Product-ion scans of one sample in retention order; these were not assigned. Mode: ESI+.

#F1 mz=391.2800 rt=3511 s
95.0857 3.1
109.1013 2.2
292.3001 100.0
293.3032 26.7
391.2802 12.4

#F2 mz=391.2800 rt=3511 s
292.4338 100.0
293.4006 22.0

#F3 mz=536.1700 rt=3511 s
123.1171 4.7
149.0450 5.3
281.0516 6.5
299.0623 12.9
385.2298 12.6
415.0372 6.9
423.2085 4.7
479.2716 100.0
480.2748 30.9

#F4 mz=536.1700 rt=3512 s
385.3956 8.9
423.4055 2.1
479.4761 100.0
480.4483 35.9
517.7404 10.0
518.7325 5.7
519.3784 2.9

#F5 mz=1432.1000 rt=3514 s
365.3580 11.5
390.4567 54.2
391.4391 35.7
561.6183 15.7
562.6355 10.2
563.7265 8.3
587.7556 16.1
588.8156 22.2
702.7318 48.5
703.7776 72.9
704.8315 37.9
712.7371 11.5
728.7267 72.3
729.7339 100.0
730.7721 85.4
951.2319 9.3
952.1910 35.6
953.1998 41.6

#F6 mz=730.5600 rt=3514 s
95.0857 5.4
97.1012 4.2
109.1013 4.4
121.1012 4.5
135.1170 2.8
149.1330 2.4
184.0732 8.1
265.2531 2.5
266.2564 3.4
292.3002 5.6
293.3030 7.5
294.3065 3.1
339.2894 66.3
340.2928 100.0
341.2954 56.1
390.2763 9.1
391.2797 14.7
392.2834 8.9

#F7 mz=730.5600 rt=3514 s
390.4356 78.5
391.4335 100.0
392.4361 36.6
711.7870 26.2
712.7727 19.4

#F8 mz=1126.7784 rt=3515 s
480.5587 26.9
498.7079 100.0
524.9218 70.5
563.5763 53.9
566.6246 19.9
583.0305 14.3
606.9629 3.4
640.8293 35.3
734.6002 29.3
800.2454 10.5
802.3149 28.3
893.1827 10.1
955.0153 20.4
964.0291 27.6
965.1603 56.1
1026.4888 15.0
1077.9893 17.4
1109.3958 49.4

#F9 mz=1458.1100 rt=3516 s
390.4307 41.0
391.4446 27.3
587.7548 8.7
588.7859 12.2
589.7148 4.9
710.8546 2.6
711.8233 2.3
712.8222 3.7
727.3935 3.4
728.8264 49.5
729.8331 100.0
730.7783 63.1
977.1816 8.2
978.1654 18.9
979.1403 22.4
1317.3018 2.8

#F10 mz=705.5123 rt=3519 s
184.1436 27.9
340.4207 9.7
342.3444 6.6
364.3989 21.8
365.4011 33.8
366.3871 42.4
367.4141 28.1
392.4345 3.5
563.7692 15.7
564.7306 100.0
565.8021 82.9
647.7537 4.6
648.6886 4.6
649.7200 5.1
650.6266 2.8
661.7217 12.3
687.8340 22.5
688.8755 11.6

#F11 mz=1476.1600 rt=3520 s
563.5222 24.3
608.0154 15.3
630.8801 90.7
631.8828 94.9
632.8367 54.6
633.7198 25.3
704.7653 32.3
730.1402 15.7
746.9518 44.3
748.2644 22.9
748.9154 24.9
770.7676 57.1
771.7784 48.7
772.7697 100.0
773.9075 29.3
774.8448 25.0
997.3247 22.8
1458.7545 33.7

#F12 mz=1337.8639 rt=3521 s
566.6964 4.4
568.5219 11.1
712.6929 3.1
732.7453 6.3
771.1552 3.9
771.9456 39.0
772.8667 100.0
784.4269 4.0
796.9191 3.2
830.0063 6.2
915.0281 3.9
972.9192 9.2
1000.3644 8.4
1133.2205 3.6
1134.3132 3.5
1160.0664 6.7
1271.2097 5.0
1320.8888 3.7

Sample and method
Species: Homo sapiens
Instrument: LTQ Orbitrap Velos
This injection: material: primary human airway epithelial cells; method: lipidomics LC-MS/MS positive mode, HSS T3 column, LTQ Orbitrap Velos; time: 24 h; treatment: mock infection
Title: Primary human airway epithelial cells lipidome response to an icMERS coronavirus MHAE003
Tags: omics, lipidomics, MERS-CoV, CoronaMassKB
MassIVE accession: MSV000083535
